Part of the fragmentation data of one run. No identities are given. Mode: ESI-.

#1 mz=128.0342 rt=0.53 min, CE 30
mz=128.034, y=1000

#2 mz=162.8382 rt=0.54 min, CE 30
mz=162.838, y=1000 / mz=61.987, y=348

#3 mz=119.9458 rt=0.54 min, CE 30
mz=61.987, y=1000 / mz=119.945, y=33 / mz=70.319, y=32

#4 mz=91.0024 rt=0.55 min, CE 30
mz=60.319, y=1000 / mz=89.099, y=918 / mz=71.947, y=917

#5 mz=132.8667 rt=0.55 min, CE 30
mz=132.867, y=1000 / mz=115.002, y=65 / mz=67.589, y=16 / mz=71.012, y=15 / mz=60.503, y=14 / mz=70.820, y=14

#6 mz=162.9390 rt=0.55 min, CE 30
mz=61.987, y=1000

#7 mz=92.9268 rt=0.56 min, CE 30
mz=92.927, y=1000 / mz=50.655, y=152 / mz=82.691, y=137 / mz=87.867, y=132

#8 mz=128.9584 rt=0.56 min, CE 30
mz=69.945, y=1000

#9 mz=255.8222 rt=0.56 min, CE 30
mz=219.845, y=1000 / mz=255.823, y=48

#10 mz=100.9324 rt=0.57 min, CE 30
mz=100.932, y=1000 / mz=73.028, y=15 / mz=67.895, y=10 / mz=95.998, y=10

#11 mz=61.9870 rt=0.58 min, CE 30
mz=61.987, y=1000

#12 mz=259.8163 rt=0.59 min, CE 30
mz=221.842, y=1000 / mz=223.839, y=563 / mz=259.817, y=85

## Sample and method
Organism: Arabidopsis thaliana
Instrument: Thermo Q Exactive HF hybrid Orbitrap
Material: plant tissue
Method: HILIC amide, negative mode
Title: Arabidopsis Nit1 knockout metabolomics
Accession: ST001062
